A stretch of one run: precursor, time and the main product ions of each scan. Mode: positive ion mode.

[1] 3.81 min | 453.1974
- 113.0598 (29)
- 128.0549 (27)
- 143.0830 (28)
- 164.9144 (30)
- 212.1507 (37)
- 236.1687 (28)
- 240.2048 (34)
- 245.9984 (78)
- 281.1608 (29)
- 297.1574 (29)
- 297.1941 (38)
- 310.0574 (33)
- 310.2320 (30)
- 317.0495 (28)
- 319.9515 (28)
- 328.0045 (27)
- 339.7140 (33)
- 343.3185 (26)
- 354.6921 (30)
- 356.1179 (29)
- 361.1837 (31)
- 369.2433 (31)
- 371.1542 (34)
- 373.1681 (45)
- 373.2135 (52)
- 373.6815 (28)
- 375.1346 (100)
- 378.1968 (29)
- 391.2071 (36)
- 415.1993 (29)
- 420.1903 (29)
- 426.2813 (30)
- 427.2656 (35)
- 431.1209 (27)
- 437.2674 (29)
- 447.9821 (27)

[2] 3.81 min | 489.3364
- 116.0635 (57)
- 127.1084 (73)
- 162.9801 (79)
- 163.9598 (57)
- 179.7835 (67)
- 184.9276 (73)
- 190.1717 (71)
- 199.1262 (67)
- 200.0710 (79)
- 203.1351 (73)
- 239.1274 (70)
- 251.1646 (75)
- 253.8739 (65)
- 263.2215 (62)
- 270.1116 (57)
- 288.1654 (62)
- 288.9261 (63)
- 290.1216 (59)
- 296.2352 (65)
- 314.1396 (56)
- 331.1843 (57)
- 333.1430 (60)
- 350.1599 (60)
- 373.0584 (63)
- 375.1994 (54)
- 378.2739 (62)
- 383.1514 (78)
- 403.2538 (62)
- 411.2061 (60)
- 419.7172 (78)
- 423.1124 (56)
- 443.2723 (62)
- 446.0801 (79)
- 486.2276 (56)
- 486.3154 (67)
- 487.3275 (100)

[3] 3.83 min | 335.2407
- 52.0485 (3)
- 105.0691 (3)
- 107.0450 (3)
- 120.8353 (3)
- 121.8416 (3)
- 136.0568 (3)
- 150.1841 (3)
- 168.9982 (3)
- 173.0114 (3)
- 179.9602 (15)
- 182.0429 (3)
- 182.9544 (3)
- 195.1004 (4)
- 197.1288 (3)
- 197.9714 (3)
- 221.1110 (4)
- 223.1194 (3)
- 223.1682 (3)
- 241.2888 (4)
- 248.1477 (3)
- 249.1771 (3)
- 257.9746 (5)
- 258.2731 (5)
- 260.1147 (3)
- 268.1168 (3)
- 269.1508 (3)
- 271.1654 (3)
- 273.1920 (3)
- 275.1627 (3)
- 295.1853 (5)
- 301.1942 (3)
- 315.1246 (3)
- 315.1847 (4)
- 317.2102 (5)
- 329.9467 (3)
- 333.2022 (100)

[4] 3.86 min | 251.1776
- 109.0618 (35)
- 110.0643 (32)
- 110.9745 (34)
- 135.0825 (43)
- 135.1137 (29)
- 147.1218 (41)
- 153.1007 (27)
- 162.9754 (32)
- 168.9129 (30)
- 180.9866 (28)
- 189.0619 (32)
- 199.1405 (32)
- 200.1810 (47)
- 204.1400 (27)
- 206.0040 (28)
- 208.0027 (27)
- 221.0108 (28)
- 235.0660 (43)
- 235.1687 (100)
- 236.1750 (37)
- 237.0782 (28)

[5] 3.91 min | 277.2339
- 95.0827 (40)
- 105.0733 (37)
- 107.0831 (52)
- 121.1003 (42)
- 125.0956 (64)
- 131.0794 (40)
- 133.1000 (56)
- 136.1219 (36)
- 151.1174 (34)
- 155.1045 (39)
- 161.1257 (44)
- 163.1104 (39)
- 163.1429 (58)
- 170.0115 (39)
- 176.1145 (36)
- 179.0186 (36)
- 190.0868 (37)
- 197.0116 (40)
- 202.9587 (39)
- 205.1108 (36)
- 209.1554 (38)
- 231.1936 (35)
- 234.1789 (39)
- 235.1179 (41)
- 235.1718 (65)
- 236.1108 (45)
- 243.0855 (36)
- 249.2184 (76)
- 252.1046 (39)
- 255.0648 (35)
- 257.0808 (39)
- 258.1062 (39)
- 260.2081 (39)
- 261.1818 (57)
- 266.1133 (38)
- 275.1593 (100)

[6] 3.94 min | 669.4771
- 155.0623 (10)
- 179.1757 (9)
- 221.1232 (11)
- 229.0508 (9)
- 233.1140 (9)
- 240.2111 (10)
- 244.1353 (9)
- 248.0193 (8)
- 253.0027 (9)
- 253.0755 (10)
- 259.1271 (10)
- 263.1192 (11)
- 321.1811 (16)
- 331.2025 (10)
- 335.2183 (15)
- 336.2187 (11)
- 344.1490 (9)
- 354.1714 (9)
- 355.2040 (10)
- 356.0317 (9)
- 357.1987 (100)
- 358.2003 (33)
- 359.1857 (11)
- 376.2291 (9)
- 378.0651 (11)
- 390.1609 (9)
- 409.9884 (11)
- 471.1745 (10)
- 479.1485 (9)
- 494.2791 (12)
- 549.3201 (10)
- 555.2241 (9)
- 576.9061 (10)
- 579.6390 (9)
- 604.1878 (9)
- 651.3845 (10)

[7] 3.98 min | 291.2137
- 106.0773 (22)
- 107.0607 (22)
- 109.9765 (25)
- 119.0891 (27)
- 120.0860 (22)
- 135.0779 (34)
- 140.0673 (22)
- 144.1028 (25)
- 145.0408 (27)
- 145.0968 (26)
- 158.1131 (23)
- 159.1132 (23)
- 160.1300 (64)
- 161.0951 (26)
- 171.0972 (22)
- 171.1124 (47)
- 173.0951 (23)
- 174.9698 (25)
- 175.0883 (24)
- 177.1247 (22)
- 213.1375 (22)
- 214.9142 (29)
- 221.9317 (27)
- 224.1338 (24)
- 229.0837 (26)
- 250.0826 (31)
- 256.0412 (23)
- 269.1213 (22)
- 271.1757 (23)
- 272.9485 (23)
- 273.1824 (100)
- 274.1853 (38)
- 274.2191 (22)
- 276.1969 (30)
- 289.1223 (24)
- 289.1794 (31)

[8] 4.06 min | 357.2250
- 81.0217 (38)
- 150.0929 (34)
- 163.1329 (40)
- 171.0997 (34)
- 172.1045 (37)
- 177.1261 (34)
- 177.1463 (50)
- 195.0473 (49)
- 216.1764 (41)
- 219.1333 (34)
- 221.1490 (34)
- 232.9776 (38)
- 235.1060 (35)
- 239.1023 (41)
- 258.1097 (40)
- 277.2151 (36)
- 279.1949 (85)
- 280.1844 (36)
- 281.0746 (40)
- 283.9951 (42)
- 284.2938 (35)
- 285.1804 (34)
- 292.9428 (37)
- 294.2523 (34)
- 297.1924 (41)
- 300.0194 (41)
- 305.1109 (34)
- 305.2100 (38)
- 310.0266 (43)
- 315.2000 (36)
- 318.7748 (35)
- 336.2497 (38)
- 338.1538 (35)
- 341.1800 (38)
- 355.1828 (100)
- 355.2771 (93)

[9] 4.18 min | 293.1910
- 93.0696 (10)
- 107.0827 (11)
- 123.0420 (11)
- 135.0767 (11)
- 136.0360 (10)
- 140.1052 (12)
- 142.1124 (10)
- 145.0746 (13)
- 153.0884 (10)
- 157.1018 (11)
- 157.1213 (10)
- 159.1150 (19)
- 160.1304 (27)
- 163.1101 (16)
- 170.0193 (10)
- 173.9868 (10)
- 185.1335 (10)
- 225.9469 (13)
- 231.1714 (11)
- 233.0138 (10)
- 233.1415 (10)
- 233.1962 (10)
- 235.1027 (10)
- 244.0733 (10)
- 249.1805 (10)
- 251.0786 (11)
- 261.1382 (19)
- 270.0923 (11)
- 273.1818 (45)
- 273.2121 (16)
- 275.1975 (39)
- 276.2039 (14)
- 277.1697 (11)
- 277.2119 (17)
- 291.1544 (100)
- 291.1907 (63)

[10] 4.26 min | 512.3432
- 127.0343 (71)
- 176.0772 (71)
- 208.1086 (70)
- 211.1227 (68)
- 223.1292 (93)
- 238.9477 (68)
- 253.0498 (74)
- 255.0865 (70)
- 262.0504 (70)
- 271.1329 (80)
- 288.9157 (65)
- 289.1425 (74)
- 295.0338 (80)
- 295.1706 (68)
- 330.1775 (84)
- 337.1142 (64)
- 344.1943 (100)
- 378.2310 (71)
- 389.2370 (71)
- 396.2050 (87)
- 405.0380 (64)
- 419.7250 (67)
- 425.1943 (68)
- 428.5086 (80)
- 435.0720 (65)
- 442.1747 (87)
- 443.1462 (65)
- 466.5453 (74)
- 467.2781 (65)
- 474.1162 (71)
- 477.1068 (83)
- 488.1997 (64)
- 494.3403 (71)
- 495.3028 (70)
- 495.6555 (68)
- 510.3187 (97)

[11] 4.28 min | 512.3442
- 164.1093 (100)
- 166.0794 (52)
- 179.1116 (56)
- 192.9512 (52)
- 197.9932 (50)
- 211.1229 (48)
- 215.0800 (57)
- 225.1306 (48)
- 237.0320 (62)
- 250.1079 (53)
- 256.1337 (50)
- 269.0948 (58)
- 271.1028 (49)
- 297.0751 (62)
- 309.1050 (51)
- 321.1702 (51)
- 323.2638 (67)
- 326.2048 (53)
- 330.1825 (51)
- 349.8211 (48)
- 355.2228 (59)
- 361.1648 (54)
- 363.1078 (49)
- 406.2487 (64)
- 408.1728 (63)
- 412.2037 (52)
- 436.2688 (60)
- 448.0959 (56)
- 452.6873 (69)
- 467.2892 (69)
- 470.2805 (70)
- 495.3177 (50)
- 500.9429 (59)
- 501.6782 (58)
- 504.2090 (56)
- 510.3047 (50)

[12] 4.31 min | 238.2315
- 99.0775 (9)
- 121.1002 (9)
- 122.0658 (8)
- 127.1130 (11)
- 128.1113 (7)
- 136.9195 (9)
- 137.0546 (8)
- 138.9954 (8)
- 145.0553 (7)
- 149.9647 (8)
- 151.1198 (8)
- 153.0539 (10)
- 154.1219 (10)
- 156.1373 (8)
- 157.0638 (9)
- 157.1187 (11)
- 161.9680 (8)
- 162.9710 (100)
- 164.9623 (9)
- 168.9879 (8)
- 178.9455 (8)
- 180.1120 (10)
- 180.9822 (25)
- 183.0972 (12)
- 183.1672 (8)
- 184.0194 (8)
- 184.0950 (15)
- 185.0468 (8)
- 193.1531 (8)
- 195.9458 (8)
- 196.0434 (8)
- 196.0997 (8)
- 203.0749 (8)
- 211.0594 (8)
- 223.1641 (8)
- 231.1189 (9)

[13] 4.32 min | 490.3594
- 121.0630 (6)
- 131.1181 (7)
- 149.0837 (7)
- 150.0873 (7)
- 159.1133 (7)
- 164.1057 (79)
- 165.1090 (32)
- 170.9547 (6)
- 177.1037 (8)
- 190.0848 (13)
- 193.0923 (6)
- 238.9881 (8)
- 254.0866 (6)
- 267.1661 (7)
- 271.0907 (7)
- 274.1756 (11)
- 307.0789 (7)
- 317.2269 (7)
- 322.7953 (6)
- 323.9586 (7)
- 337.1220 (8)
- 346.2355 (50)
- 347.2386 (19)
- 349.1367 (8)
- 354.0666 (8)
- 362.2262 (12)
- 363.2305 (9)
- 365.0106 (8)
- 367.1621 (6)
- 374.2294 (100)
- 375.2351 (11)
- 390.4715 (8)
- 424.2065 (6)
- 437.2632 (6)
- 441.9662 (7)
- 486.8250 (7)

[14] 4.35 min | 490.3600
- 77.0145 (5)
- 117.0669 (5)
- 121.0604 (5)
- 123.0793 (6)
- 132.0791 (5)
- 144.0740 (5)
- 149.0837 (6)
- 153.0955 (5)
- 158.9650 (6)
- 164.0540 (7)
- 164.1049 (51)
- 165.1106 (11)
- 190.0816 (5)
- 220.9809 (5)
- 224.0566 (6)
- 248.2070 (5)
- 262.1278 (5)
- 274.1804 (5)
- 285.1829 (5)
- 288.9157 (5)
- 329.6681 (5)
- 346.2361 (39)
- 347.2383 (11)
- 348.2479 (11)
- 351.0689 (5)
- 374.2291 (100)
- 375.2349 (27)
- 376.2286 (7)
- 385.1640 (5)
- 420.0227 (5)
- 428.2820 (5)
- 444.2362 (5)
- 473.3007 (8)
- 474.2982 (5)
- 487.2809 (9)
- 488.3264 (10)

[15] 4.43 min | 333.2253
- 121.0591 (27)
- 137.9976 (30)
- 164.1104 (24)
- 166.9733 (27)
- 178.0904 (26)
- 179.9620 (38)
- 185.0902 (24)
- 198.9832 (27)
- 199.1405 (25)
- 201.1198 (26)
- 201.1594 (26)
- 226.0366 (31)
- 232.0214 (30)
- 247.0862 (34)
- 250.1868 (26)
- 253.9630 (24)
- 255.9556 (38)
- 257.9749 (76)
- 263.9132 (26)
- 265.0656 (24)
- 273.1329 (33)
- 275.9866 (47)
- 285.1431 (27)
- 286.9001 (24)
- 288.1049 (28)
- 290.2168 (26)
- 291.2485 (26)
- 292.1312 (37)
- 292.1765 (28)
- 301.2131 (59)
- 304.1494 (29)
- 316.1999 (26)
- 325.0450 (26)
- 331.1898 (100)
- 331.2643 (32)
- 331.3056 (26)

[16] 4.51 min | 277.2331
- 91.0540 (29)
- 93.0658 (41)
- 95.0831 (34)
- 107.0830 (38)
- 109.0987 (49)
- 119.0864 (51)
- 121.0993 (100)
- 123.0817 (38)
- 125.8417 (31)
- 128.0595 (32)
- 133.1012 (35)
- 135.1136 (96)
- 149.1284 (45)
- 156.9866 (29)
- 157.1013 (29)
- 165.0530 (32)
- 173.1337 (45)
- 176.0696 (31)
- 177.0428 (41)
- 177.1225 (36)
- 196.9753 (32)
- 197.0955 (37)
- 203.1119 (39)
- 231.1128 (29)
- 235.1673 (35)
- 236.1720 (29)
- 242.1090 (31)
- 254.1152 (31)
- 256.1244 (32)
- 257.0457 (29)
- 258.1342 (29)
- 259.2056 (48)
- 260.2124 (43)
- 266.1620 (40)
- 275.1035 (40)
- 275.1973 (47)

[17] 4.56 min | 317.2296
- 117.0133 (6)
- 133.0992 (5)
- 145.0650 (5)
- 152.9456 (6)
- 162.9735 (32)
- 180.9839 (6)
- 193.0426 (6)
- 197.0815 (5)
- 217.1518 (6)
- 223.1494 (6)
- 236.9771 (6)
- 240.9874 (13)
- 245.9300 (6)
- 249.9791 (6)
- 253.0408 (6)
- 259.0824 (5)
- 267.1305 (5)
- 270.9238 (6)
- 274.1207 (6)
- 280.0709 (5)
- 280.1391 (6)
- 281.1177 (6)
- 288.1928 (6)
- 292.1323 (6)
- 299.0237 (7)
- 299.1953 (100)
- 299.2681 (6)
- 299.3189 (7)
- 300.2004 (14)
- 301.2051 (7)
- 315.1546 (12)
- 315.2238 (38)

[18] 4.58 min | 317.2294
- 99.0809 (5)
- 129.0660 (5)
- 130.0719 (5)
- 145.0650 (5)
- 159.1143 (7)
- 162.9721 (16)
- 168.8405 (5)
- 177.1647 (6)
- 180.9817 (10)
- 183.1108 (5)
- 185.1227 (5)
- 198.0242 (5)
- 222.9175 (6)
- 234.9288 (6)
- 237.1610 (5)
- 237.9187 (11)
- 240.9855 (34)
- 249.0548 (5)
- 253.0725 (5)
- 255.1284 (5)
- 256.0447 (6)
- 256.0830 (6)
- 267.1272 (5)
- 281.2979 (6)
- 281.8724 (5)
- 284.0754 (6)
- 296.7599 (6)
- 299.1982 (100)
- 299.7021 (5)
- 300.2010 (17)
- 300.7711 (9)
- 301.2014 (7)
- 301.2269 (7)
- 302.2141 (5)
- 315.1747 (8)
- 315.2223 (49)

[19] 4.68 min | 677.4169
- 96.0890 (16)
- 109.0663 (15)
- 135.1019 (25)
- 226.9534 (21)
- 263.1311 (20)
- 277.2167 (19)
- 289.1393 (18)
- 308.1049 (17)
- 315.1609 (18)
- 316.1606 (19)
- 339.1882 (18)
- 361.1194 (19)
- 383.2201 (14)
- 385.2229 (17)
- 455.9112 (17)
- 463.3699 (18)
- 480.2467 (17)
- 496.8308 (16)
- 515.3135 (100)
- 516.3068 (24)
- 539.2360 (16)
- 542.3323 (17)
- 553.1341 (21)
- 597.1486 (18)
- 598.1266 (18)
- 602.3640 (16)
- 606.7389 (15)
- 628.1075 (16)
- 630.4641 (17)
- 630.7939 (15)
- 656.2952 (17)
- 659.2864 (16)
- 674.3854 (17)

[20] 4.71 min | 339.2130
- 99.0816 (51)
- 107.0843 (60)
- 139.0706 (55)
- 142.0746 (57)
- 146.0712 (54)
- 159.0808 (49)
- 179.9680 (57)
- 187.1294 (47)
- 202.0355 (55)
- 214.1706 (65)
- 219.0389 (49)
- 219.1398 (66)
- 240.9832 (100)
- 241.0357 (49)
- 252.9935 (59)
- 259.0985 (57)
- 261.0532 (83)
- 263.0960 (54)
- 270.9141 (52)
- 271.9469 (51)
- 274.9122 (51)
- 276.2073 (51)
- 277.0978 (48)
- 277.2072 (53)
- 287.1026 (57)
- 291.1956 (58)
- 293.2629 (63)
- 304.1114 (54)
- 304.2333 (87)
- 308.2592 (63)
- 319.1443 (51)
- 320.2262 (52)
- 321.3419 (51)
- 334.1760 (49)
- 337.0492 (47)
- 337.1880 (54)

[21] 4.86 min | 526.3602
- 180.1041 (16)
- 214.1065 (12)
- 217.0345 (14)
- 217.2105 (12)
- 220.9370 (13)
- 225.0682 (15)
- 235.0722 (13)
- 256.8894 (14)
- 278.1490 (17)
- 278.9396 (13)
- 311.1417 (14)
- 326.8813 (12)
- 353.1798 (16)
- 357.2084 (16)
- 364.1557 (13)
- 371.1683 (14)
- 376.1059 (12)
- 378.0886 (15)
- 379.8670 (15)
- 390.2374 (12)
- 396.2072 (22)
- 399.2278 (12)
- 399.9876 (21)
- 412.2284 (14)
- 413.1998 (12)
- 414.2392 (13)
- 417.3358 (12)
- 424.9326 (17)
- 431.2000 (13)
- 447.0901 (12)
- 450.1252 (12)
- 456.1498 (14)
- 463.1221 (18)
- 469.5605 (17)
- 507.3249 (12)
- 524.3018 (100)

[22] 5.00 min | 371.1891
- 121.0650 (6)
- 127.1084 (8)
- 133.0623 (9)
- 149.0835 (8)
- 150.0816 (6)
- 162.0894 (7)
- 164.1061 (100)
- 165.1099 (13)
- 167.9492 (10)
- 170.9271 (9)
- 179.1036 (6)
- 181.9542 (6)
- 191.1775 (9)
- 210.8655 (6)
- 214.0071 (8)
- 214.9172 (21)
- 230.0789 (8)
- 248.1225 (9)
- 271.1527 (8)
- 275.1923 (8)
- 293.1908 (7)
- 304.9861 (10)
- 313.1984 (6)
- 321.6732 (8)
- 326.0465 (9)
- 332.1773 (6)
- 344.2151 (6)
- 346.2368 (38)
- 347.2328 (8)
- 353.1381 (9)
- 369.2411 (9)

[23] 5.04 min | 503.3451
- 121.0630 (10)
- 134.0561 (4)
- 147.0638 (4)
- 149.0829 (9)
- 162.0839 (6)
- 163.0921 (5)
- 164.1052 (66)
- 165.1056 (13)
- 179.9598 (4)
- 190.0835 (14)
- 190.1307 (4)
- 251.1006 (5)
- 252.9078 (5)
- 269.0825 (4)
- 277.2070 (5)
- 293.7162 (4)
- 298.1775 (4)
- 321.8128 (6)
- 326.0361 (5)
- 337.3157 (6)
- 338.9187 (4)
- 346.2367 (25)
- 347.2369 (8)
- 359.1896 (5)
- 374.2325 (100)
- 375.2255 (9)
- 388.8058 (4)
- 391.2310 (4)
- 396.8451 (6)
- 400.0312 (5)
- 427.1672 (5)
- 428.0356 (4)
- 480.7751 (7)
- 487.3149 (17)
- 488.3210 (10)
- 501.2952 (6)

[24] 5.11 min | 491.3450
- 55.0516 (8)
- 127.1109 (6)
- 133.0842 (7)
- 149.0814 (9)
- 162.0923 (9)
- 164.1054 (100)
- 165.1082 (24)
- 190.0869 (13)
- 224.9906 (6)
- 237.1243 (6)
- 240.9924 (8)
- 288.9155 (10)
- 288.9393 (12)
- 291.0822 (6)
- 314.3800 (8)
- 326.2089 (7)
- 336.3809 (7)
- 346.2371 (34)
- 358.1458 (6)
- 360.2139 (14)
- 361.1022 (9)
- 361.2259 (6)
- 365.1364 (6)
- 366.1526 (6)
- 366.9680 (7)
- 374.2320 (98)
- 375.2347 (29)
- 376.2378 (8)
- 383.1571 (7)
- 384.8759 (6)
- 401.1629 (7)
- 424.8671 (8)
- 438.1922 (7)
- 449.7032 (7)
- 459.1261 (8)
- 489.7942 (7)

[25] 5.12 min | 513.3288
- 115.0601 (28)
- 149.0789 (28)
- 164.1057 (100)
- 190.0840 (21)
- 194.9220 (24)
- 209.1122 (24)
- 223.1269 (29)
- 224.1356 (25)
- 236.2056 (22)
- 263.1217 (22)
- 288.9129 (37)
- 288.9399 (26)
- 292.2888 (22)
- 300.0811 (29)
- 302.9600 (24)
- 335.0897 (23)
- 338.6513 (23)
- 339.2266 (23)
- 351.1330 (23)
- 358.1870 (23)
- 369.8673 (25)
- 373.0742 (21)
- 374.2284 (25)
- 382.2019 (23)
- 396.2050 (36)
- 397.2169 (30)
- 400.2032 (37)
- 407.0399 (22)
- 414.2261 (96)
- 415.2232 (35)
- 432.1758 (30)
- 434.8362 (23)
- 439.8809 (25)
- 442.1964 (26)
- 452.1415 (22)
- 503.2446 (22)

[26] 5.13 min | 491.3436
- 122.0615 (10)
- 132.0817 (8)
- 132.9890 (8)
- 133.0992 (8)
- 134.0677 (9)
- 145.0961 (8)
- 149.0841 (11)
- 164.1059 (100)
- 165.1100 (24)
- 165.1574 (9)
- 172.0286 (8)
- 183.1350 (11)
- 190.0806 (15)
- 218.0736 (9)
- 218.1089 (8)
- 224.9099 (8)
- 319.7240 (8)
- 333.9576 (10)
- 346.1236 (17)
- 346.2337 (45)
- 347.2403 (10)
- 358.0514 (8)
- 360.2086 (8)
- 361.2198 (11)
- 362.2190 (11)
- 365.1522 (10)
- 367.2347 (9)
- 369.0754 (10)
- 371.9218 (9)
- 372.1752 (12)
- 374.2295 (75)
- 375.2332 (55)
- 378.7544 (8)
- 383.1635 (14)
- 433.1238 (10)
- 444.7406 (8)

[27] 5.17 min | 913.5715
- 244.2537 (74)
- 254.1470 (70)
- 294.9442 (72)
- 341.2091 (84)
- 407.2730 (70)
- 432.2752 (77)
- 437.2759 (68)
- 464.2063 (74)
- 486.0571 (79)
- 501.1814 (74)
- 579.7065 (100)
- 631.7999 (70)
- 637.7521 (70)
- 654.2938 (74)
- 691.7921 (82)
- 700.6304 (75)
- 756.8683 (77)
- 770.4478 (70)
- 771.4481 (89)
- 773.0023 (70)
- 782.6941 (72)
- 795.9575 (79)
- 798.1489 (68)
- 799.1726 (75)
- 811.7349 (84)
- 818.4229 (72)
- 826.5281 (68)
- 839.3719 (95)
- 840.8256 (74)
- 845.2580 (70)
- 849.1916 (84)
- 866.8561 (72)
- 876.4989 (70)
- 885.0400 (72)
- 888.9344 (72)
- 893.3370 (70)

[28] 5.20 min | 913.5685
- 152.1072 (85)
- 240.1677 (83)
- 285.2301 (76)
- 292.9012 (68)
- 334.1136 (71)
- 401.2259 (80)
- 425.2356 (86)
- 509.2895 (68)
- 575.2845 (68)
- 576.2844 (83)
- 600.8456 (75)
- 603.2483 (78)
- 627.6984 (97)
- 686.2636 (90)
- 753.9406 (68)
- 764.7339 (73)
- 809.8238 (76)
- 811.6826 (69)
- 814.9122 (68)
- 815.3958 (71)
- 816.4185 (95)
- 817.4625 (69)
- 822.6689 (80)
- 826.0290 (71)
- 834.9192 (85)
- 841.0436 (66)
- 845.3261 (68)
- 846.1827 (75)
- 848.9061 (78)
- 855.3667 (80)
- 858.1688 (100)
- 862.3953 (71)
- 869.4351 (68)
- 870.0279 (100)
- 900.4585 (80)
- 909.4994 (69)

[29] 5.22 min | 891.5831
- 173.9709 (34)
- 180.1002 (79)
- 198.1121 (52)
- 213.1207 (100)
- 216.9228 (35)
- 227.9585 (30)
- 294.9657 (32)
- 295.1643 (79)
- 296.1697 (86)
- 297.1815 (33)
- 311.2254 (44)
- 312.2306 (36)
- 339.2304 (43)
- 339.2667 (33)
- 374.2084 (80)
- 391.2386 (30)
- 454.3233 (30)
- 456.2359 (53)
- 525.3116 (48)
- 526.3234 (30)
- 527.3779 (34)
- 572.1973 (48)
- 623.3580 (31)
- 646.7396 (29)
- 668.3630 (38)
- 695.3293 (31)
- 729.4579 (42)
- 730.8831 (30)
- 757.2070 (35)
- 788.3607 (35)
- 792.4902 (49)
- 795.3391 (38)
- 797.8107 (32)
- 814.9580 (33)
- 864.5289 (52)
- 888.5715 (36)

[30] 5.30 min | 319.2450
- 99.0815 (16)
- 135.0766 (15)
- 155.0673 (20)
- 162.9736 (98)
- 164.9656 (24)
- 166.1205 (14)
- 171.1370 (21)
- 181.1044 (22)
- 191.0511 (14)
- 224.1762 (17)
- 224.9576 (16)
- 238.1120 (17)
- 240.9864 (46)
- 242.2832 (63)
- 243.2872 (18)
- 245.0256 (15)
- 254.1596 (16)
- 258.2756 (15)
- 259.2040 (15)
- 260.1053 (17)
- 265.1822 (18)
- 266.1359 (21)
- 267.1174 (15)
- 270.7861 (16)
- 274.1832 (15)
- 275.1992 (15)
- 278.1787 (15)
- 291.2043 (17)
- 301.2136 (100)
- 302.2150 (30)
- 303.2233 (18)
- 310.8362 (15)
- 314.1046 (15)
- 317.1171 (18)
- 317.1584 (25)
- 317.2889 (22)

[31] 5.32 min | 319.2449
- 101.0005 (11)
- 159.9504 (13)
- 161.1331 (11)
- 162.9715 (32)
- 164.1026 (10)
- 170.0399 (12)
- 182.9787 (13)
- 195.1276 (11)
- 208.0571 (12)
- 239.1555 (11)
- 240.9856 (29)
- 242.2831 (17)
- 243.1039 (12)
- 243.1815 (15)
- 243.2890 (12)
- 251.1352 (14)
- 252.0096 (11)
- 260.1020 (14)
- 262.0379 (10)
- 269.1385 (11)
- 275.1496 (12)
- 275.1996 (10)
- 277.1773 (10)
- 279.1829 (10)
- 280.1773 (10)
- 281.1390 (12)
- 282.1162 (11)
- 287.6894 (12)
- 289.0988 (10)
- 301.2137 (100)
- 302.2117 (31)
- 302.9286 (13)
- 303.2324 (14)
- 313.0683 (11)
- 317.1775 (13)
- 317.2269 (18)

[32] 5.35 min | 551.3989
- 104.9969 (3)
- 172.0702 (3)
- 231.0308 (4)
- 241.1063 (3)
- 247.1735 (3)
- 251.1288 (13)
- 252.1232 (3)
- 257.1219 (3)
- 263.1307 (63)
- 264.1345 (16)
- 265.1481 (7)
- 267.1207 (5)
- 269.1421 (5)
- 279.1912 (5)
- 281.1431 (21)
- 282.1436 (6)
- 295.1564 (100)
- 296.1610 (17)
- 297.1647 (4)
- 298.1528 (3)
- 299.1435 (4)
- 300.1605 (3)
- 304.1629 (3)
- 313.1664 (45)
- 314.1703 (12)
- 320.2291 (3)
- 331.1808 (4)
- 372.2131 (3)
- 407.2362 (3)
- 423.7102 (3)
- 464.0856 (3)
- 477.2810 (3)
- 488.2132 (3)
- 514.7930 (3)
- 526.5690 (3)
- 537.3633 (4)

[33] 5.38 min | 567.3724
- 126.9851 (10)
- 151.0178 (19)
- 154.9557 (7)
- 155.0102 (10)
- 165.0320 (8)
- 178.9756 (7)
- 179.0541 (16)
- 189.0344 (7)
- 211.0015 (7)
- 213.0260 (8)
- 227.0505 (9)
- 229.0651 (8)
- 231.0874 (14)
- 233.0943 (21)
- 235.0781 (6)
- 253.1135 (7)
- 277.1042 (15)
- 279.1032 (100)
- 280.1073 (25)
- 281.1057 (7)
- 297.1150 (37)
- 298.1132 (9)
- 309.1288 (9)
- 310.1269 (11)
- 311.1287 (40)
- 312.1324 (12)
- 315.1212 (11)
- 329.1417 (12)
- 330.1565 (9)
- 342.1520 (14)
- 384.2081 (7)
- 533.3181 (12)
- 534.3073 (7)
- 535.3072 (60)
- 536.3045 (33)
- 565.3398 (9)

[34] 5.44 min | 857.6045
- 158.1107 (3)
- 162.9040 (3)
- 233.0836 (3)
- 251.2771 (2)
- 257.2052 (3)
- 263.1302 (3)
- 279.0690 (2)
- 295.1642 (2)
- 300.7592 (3)
- 301.1740 (100)
- 302.1761 (18)
- 305.1810 (3)
- 335.1843 (2)
- 343.1122 (2)
- 350.1675 (2)
- 385.1021 (2)
- 390.2159 (2)
- 445.2778 (3)
- 468.3447 (3)
- 512.7589 (4)
- 552.2735 (3)
- 557.3888 (2)
- 574.3467 (4)
- 577.2886 (2)
- 579.3607 (10)
- 580.3613 (7)
- 600.3486 (4)
- 601.3098 (2)
- 604.1682 (3)
- 606.2736 (2)
- 631.1543 (2)
- 807.4304 (2)
- 829.4425 (2)
- 845.5120 (2)
- 853.5348 (2)
- 854.5015 (2)

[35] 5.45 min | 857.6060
- 111.0564 (3)
- 164.1079 (3)
- 243.2532 (2)
- 279.1956 (4)
- 280.7742 (3)
- 301.1200 (3)
- 301.1728 (100)
- 302.1766 (12)
- 303.1801 (4)
- 317.1918 (3)
- 411.1906 (3)
- 458.1798 (3)
- 469.2156 (2)
- 515.2230 (3)
- 522.3311 (2)
- 531.2296 (2)
- 551.3552 (3)
- 557.3776 (3)
- 570.7611 (3)
- 573.3420 (4)
- 575.3434 (3)
- 579.3581 (9)
- 580.3658 (5)
- 581.3802 (2)
- 595.3368 (4)
- 599.2573 (3)
- 599.3485 (4)
- 609.3213 (3)
- 649.3091 (2)
- 729.3890 (3)
- 803.8665 (3)
- 830.5270 (3)
- 831.4163 (4)
- 846.5060 (2)
- 854.5400 (4)
- 855.5234 (4)

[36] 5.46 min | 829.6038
- 213.1204 (2)
- 301.1269 (2)
- 301.1743 (16)
- 302.1878 (3)
- 315.1357 (3)
- 316.1540 (3)
- 317.1067 (2)
- 327.1621 (3)
- 367.1659 (2)
- 397.2102 (3)
- 419.2939 (3)
- 436.1821 (3)
- 448.2524 (3)
- 462.1675 (3)
- 481.7360 (2)
- 517.2851 (2)
- 541.3036 (6)
- 549.2902 (16)
- 550.2913 (6)
- 564.8329 (3)
- 570.3418 (4)
- 571.2320 (2)
- 571.3366 (3)
- 572.2682 (3)
- 573.3424 (100)
- 574.3436 (40)
- 574.4465 (3)
- 575.3516 (7)
- 576.3520 (5)
- 577.2318 (3)
- 579.3598 (15)
- 591.3565 (3)
- 651.4562 (2)
- 739.4211 (3)
- 784.4636 (2)
- 827.4753 (13)

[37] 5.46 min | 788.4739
- 134.0977 (76)
- 249.1335 (55)
- 258.1588 (65)
- 265.1111 (50)
- 289.1567 (58)
- 299.1752 (55)
- 306.1452 (49)
- 307.0234 (45)
- 329.1559 (57)
- 347.1242 (49)
- 347.1910 (47)
- 349.1147 (58)
- 362.1526 (47)
- 380.1620 (47)
- 391.6605 (66)
- 397.1269 (47)
- 449.2686 (53)
- 453.1835 (47)
- 473.2639 (45)
- 473.3159 (45)
- 491.3987 (65)
- 510.2265 (100)
- 513.3003 (55)
- 523.3687 (51)
- 528.2200 (45)
- 528.2565 (45)
- 531.2321 (51)
- 533.3280 (49)
- 534.1924 (48)
- 535.2801 (65)
- 537.3726 (70)
- 667.3100 (48)
- 685.3823 (85)
- 691.3159 (56)
- 713.3843 (47)
- 731.3738 (90)

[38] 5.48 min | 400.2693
- 121.0613 (19)
- 164.1053 (13)
- 165.1656 (8)
- 196.0991 (15)
- 197.9848 (8)
- 210.1205 (9)
- 229.0490 (20)
- 241.0803 (11)
- 245.1500 (11)
- 247.0622 (9)
- 248.0598 (9)
- 251.0562 (10)
- 262.0345 (14)
- 272.1383 (26)
- 279.1953 (9)
- 281.1473 (58)
- 285.1630 (9)
- 290.1513 (15)
- 291.1667 (11)
- 295.1590 (15)
- 297.1711 (13)
- 301.1723 (13)
- 314.1749 (9)
- 315.1104 (11)
- 317.1842 (10)
- 352.1440 (8)
- 354.1907 (8)
- 361.1323 (11)
- 366.2395 (9)
- 380.1497 (8)
- 384.2285 (100)
- 384.7335 (22)
- 385.7250 (10)
- 386.2236 (9)
- 393.2358 (16)
- 394.2322 (9)

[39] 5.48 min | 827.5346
- 161.0598 (4)
- 176.0597 (4)
- 202.0550 (4)
- 208.1719 (5)
- 246.0796 (5)
- 247.0578 (5)
- 296.1564 (4)
- 301.1650 (8)
- 307.1729 (5)
- 346.2380 (4)
- 347.2461 (4)
- 356.6627 (5)
- 363.1419 (4)
- 368.1620 (6)
- 374.2241 (4)
- 458.3069 (4)
- 482.4519 (4)
- 498.3892 (5)
- 527.2895 (4)
- 541.2975 (5)
- 549.2899 (69)
- 550.2885 (31)
- 550.3587 (5)
- 551.2966 (8)
- 552.3088 (7)
- 568.3331 (5)
- 569.3353 (4)
- 573.3427 (100)
- 574.3472 (33)
- 574.8186 (4)
- 575.3378 (9)
- 579.3799 (4)
- 605.2886 (4)
- 615.2745 (4)
- 641.3299 (4)
- 802.2522 (5)

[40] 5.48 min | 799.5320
- 151.1123 (5)
- 195.1095 (6)
- 220.0648 (5)
- 233.0895 (5)
- 238.0719 (5)
- 252.1296 (4)
- 258.1443 (6)
- 286.0756 (4)
- 301.1497 (5)
- 314.0302 (5)
- 319.1225 (5)
- 361.0929 (4)
- 361.1421 (40)
- 362.1445 (10)
- 379.1529 (27)
- 380.1588 (11)
- 380.2041 (4)
- 386.1997 (12)
- 396.2090 (5)
- 404.2080 (7)
- 430.1868 (5)
- 448.2054 (5)
- 453.7126 (5)
- 505.2284 (5)
- 543.2740 (86)
- 544.2751 (24)
- 545.2824 (8)
- 549.2231 (5)
- 549.2899 (100)
- 550.2911 (6)
- 561.2798 (42)
- 562.2835 (28)
- 563.3018 (5)
- 617.3373 (8)
- 618.3491 (4)
- 621.5107 (5)

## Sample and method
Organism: Cyanobacteria
MS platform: maXis
Preparation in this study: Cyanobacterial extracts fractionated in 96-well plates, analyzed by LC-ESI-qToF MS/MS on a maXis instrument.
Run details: method: LC-ESI-qToF MS/MS, maXis
Data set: Cyanobacteria
